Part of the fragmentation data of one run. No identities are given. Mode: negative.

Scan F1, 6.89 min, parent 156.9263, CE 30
59.0142 : 9999
76.9708 : 5707

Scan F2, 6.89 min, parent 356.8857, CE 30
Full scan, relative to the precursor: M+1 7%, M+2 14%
96.9609 : 9999

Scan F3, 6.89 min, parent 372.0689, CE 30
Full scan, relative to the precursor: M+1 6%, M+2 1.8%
59.0173 : 400
79.9570 : 1396
96.9589 : 9999
150.0280 : 1914
294.0330 : 6699

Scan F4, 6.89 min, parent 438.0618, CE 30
213.0875 : 4553
257.0818 : 9999

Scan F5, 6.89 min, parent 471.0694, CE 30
79.9551 : 692
96.9593 : 9999
427.0854 : 800

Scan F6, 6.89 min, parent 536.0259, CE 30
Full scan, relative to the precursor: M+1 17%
170.0512 : 4152
238.8759 : 3691
238.8933 : 1231
257.0702 : 8300
260.8716 : 9647
291.0699 : 8149
323.0369 : 5722
438.0695 : 9999

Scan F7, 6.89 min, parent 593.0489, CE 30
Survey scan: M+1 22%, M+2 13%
147.9981 : 317
296.0855 : 449
314.0992 : 2002
346.0667 : 6386
380.0613 : 1694
495.0841 : 9999

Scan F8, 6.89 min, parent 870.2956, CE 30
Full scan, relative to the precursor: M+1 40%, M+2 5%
754.3123 : 1412
772.3121 : 2142
772.3438 : 9999

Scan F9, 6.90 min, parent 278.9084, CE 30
158.9283 : 440
260.8602 : 9999
260.8823 : 983

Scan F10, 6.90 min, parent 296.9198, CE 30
96.9592 : 9999
174.9137 : 2710
174.9388 : 2168
198.9523 : 4912

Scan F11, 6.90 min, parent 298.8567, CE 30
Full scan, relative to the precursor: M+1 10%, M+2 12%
280.8483 : 9999
298.8587 : 507

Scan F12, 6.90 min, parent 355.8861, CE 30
156.9303 : 9999

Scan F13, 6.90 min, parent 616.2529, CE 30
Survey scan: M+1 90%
598.2243 : 9999

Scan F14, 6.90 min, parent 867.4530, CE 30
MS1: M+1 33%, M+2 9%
238.8922 : 1711
867.4568 : 9999

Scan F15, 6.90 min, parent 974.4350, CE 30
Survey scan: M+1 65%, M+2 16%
974.3651 : 1176
974.4442 : 9999

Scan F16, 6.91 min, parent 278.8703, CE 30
78.9579 : 539
158.9217 : 510
260.8601 : 9999

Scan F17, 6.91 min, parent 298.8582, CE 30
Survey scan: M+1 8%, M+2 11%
218.8970 : 325
280.8489 : 9999
298.8576 : 705

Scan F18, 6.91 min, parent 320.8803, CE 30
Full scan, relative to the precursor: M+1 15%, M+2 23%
158.9256 : 479
260.8599 : 9999
304.8064 : 553

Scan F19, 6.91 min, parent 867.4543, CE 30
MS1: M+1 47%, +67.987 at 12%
867.4633 : 9999
867.4971 : 9999

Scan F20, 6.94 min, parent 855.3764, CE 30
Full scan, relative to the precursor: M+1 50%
238.9104 : 128
399.1821 : 62
837.3080 : 90
837.3439 : 330
837.3709 : 240
855.3723 : 9999

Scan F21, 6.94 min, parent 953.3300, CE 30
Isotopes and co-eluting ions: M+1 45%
855.3705 : 9999

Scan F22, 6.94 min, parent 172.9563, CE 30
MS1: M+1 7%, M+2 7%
76.9704 : 840
136.9360 : 9999
154.9429 : 635

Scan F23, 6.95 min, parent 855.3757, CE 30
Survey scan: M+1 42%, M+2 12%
837.3293 : 314
837.3781 : 314
855.3719 : 9999

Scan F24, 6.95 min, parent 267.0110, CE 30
98.9533 : 9999

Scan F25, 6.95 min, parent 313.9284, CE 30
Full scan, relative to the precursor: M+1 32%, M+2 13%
61.9875 : 9999

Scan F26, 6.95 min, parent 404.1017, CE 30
61.9889 : 9999

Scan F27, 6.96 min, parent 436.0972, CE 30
78.9613 : 3979
319.0849 : 9599
346.0920 : 9999

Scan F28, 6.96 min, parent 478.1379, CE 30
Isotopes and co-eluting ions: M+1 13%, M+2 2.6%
61.8009 : 1498
61.9877 : 9999

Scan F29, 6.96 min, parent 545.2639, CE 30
59.0178 : 3291
545.2596 : 9999

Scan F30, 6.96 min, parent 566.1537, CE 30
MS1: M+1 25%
61.9886 : 9999

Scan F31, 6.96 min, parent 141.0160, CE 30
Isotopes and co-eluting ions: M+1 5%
59.0145 : 9999

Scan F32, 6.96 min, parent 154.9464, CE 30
59.0138 : 9999
76.9710 : 687
136.9379 : 550

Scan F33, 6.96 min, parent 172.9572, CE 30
76.9703 : 893
136.9362 : 9999
154.9467 : 788

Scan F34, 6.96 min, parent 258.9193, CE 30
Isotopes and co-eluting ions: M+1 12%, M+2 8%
258.9210 : 9999

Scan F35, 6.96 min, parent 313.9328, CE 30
61.9892 : 9999

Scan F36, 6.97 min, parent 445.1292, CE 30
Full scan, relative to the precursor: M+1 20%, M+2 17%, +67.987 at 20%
61.9894 : 9999

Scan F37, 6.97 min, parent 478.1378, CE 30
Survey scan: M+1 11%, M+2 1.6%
61.9891 : 9999

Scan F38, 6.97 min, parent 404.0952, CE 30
61.9904 : 9999

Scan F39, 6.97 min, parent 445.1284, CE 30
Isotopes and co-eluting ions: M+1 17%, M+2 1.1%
61.9898 : 9999
265.1519 : 679
298.1318 : 720

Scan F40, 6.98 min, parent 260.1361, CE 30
61.9877 : 3278
131.0891 : 7153
144.1132 : 9999
188.0993 : 5712

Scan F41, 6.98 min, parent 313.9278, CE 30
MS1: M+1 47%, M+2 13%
61.9879 : 9999

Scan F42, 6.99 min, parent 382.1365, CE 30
59.0141 : 9999
119.0309 : 8520

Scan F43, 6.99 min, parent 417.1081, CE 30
59.0145 : 4731
139.0313 : 2641
241.0730 : 9999

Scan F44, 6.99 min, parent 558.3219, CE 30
59.0146 : 302
514.2978 : 9999
558.3244 : 6952

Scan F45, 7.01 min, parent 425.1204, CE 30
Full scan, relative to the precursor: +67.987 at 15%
61.9893 : 9999
260.9616 : 873
282.8556 : 1817
342.8416 : 1001
342.8597 : 3003

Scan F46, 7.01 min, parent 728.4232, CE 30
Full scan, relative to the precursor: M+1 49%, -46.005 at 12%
684.3922 : 443
684.4131 : 1152
728.4265 : 9999

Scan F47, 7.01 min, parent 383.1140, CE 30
241.0757 : 9999

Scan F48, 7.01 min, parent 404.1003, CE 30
61.9900 : 9999

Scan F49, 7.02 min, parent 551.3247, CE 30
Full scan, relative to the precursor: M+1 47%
524.3390 : 9999

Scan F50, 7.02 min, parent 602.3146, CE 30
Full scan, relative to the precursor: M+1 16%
145.0585 : 5751
438.1867 : 9999

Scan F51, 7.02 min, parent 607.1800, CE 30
61.9894 : 9999
265.1631 : 305
607.1776 : 2312

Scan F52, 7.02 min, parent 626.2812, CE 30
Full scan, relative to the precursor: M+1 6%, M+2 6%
399.1949 : 1288
626.2831 : 9999

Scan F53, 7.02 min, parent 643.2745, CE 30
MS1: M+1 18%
402.0050 : 778
643.2812 : 9999

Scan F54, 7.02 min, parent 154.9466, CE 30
59.0149 : 9999
136.9366 : 1920

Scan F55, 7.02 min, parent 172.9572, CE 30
76.9688 : 641
136.9365 : 9999
154.9470 : 759

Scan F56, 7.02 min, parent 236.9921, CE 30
59.0130 : 434
61.9880 : 9999
116.9267 : 3357
134.9564 : 1311
158.9594 : 2135

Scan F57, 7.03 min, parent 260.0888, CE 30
145.0603 : 9999

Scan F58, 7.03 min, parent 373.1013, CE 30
112.0375 : 1269
221.0433 : 1189
319.0820 : 9999

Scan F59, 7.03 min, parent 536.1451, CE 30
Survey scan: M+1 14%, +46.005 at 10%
61.9861 : 8334
61.9918 : 9999

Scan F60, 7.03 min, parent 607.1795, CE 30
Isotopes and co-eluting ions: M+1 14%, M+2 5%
61.9891 : 9999
281.0826 : 944
443.1373 : 1975
589.2366 : 455
607.1794 : 6933

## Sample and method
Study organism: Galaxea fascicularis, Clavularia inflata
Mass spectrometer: ABI Sciex 6600 TripleTOF
Preparation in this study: Frozen holobiont ground, extracted with methanol/acetonitrile/water (2:2:1), dried, reconstituted in acetonitrile/water; HILIC (BEH Amide) LC-MS/MS on TripleTOF 6600, IDA, positive and negative modes.
Treatment: control (27 °C)
Method: HILIC, negative mode
Time: 72 h
Material: whole coral holobiont
This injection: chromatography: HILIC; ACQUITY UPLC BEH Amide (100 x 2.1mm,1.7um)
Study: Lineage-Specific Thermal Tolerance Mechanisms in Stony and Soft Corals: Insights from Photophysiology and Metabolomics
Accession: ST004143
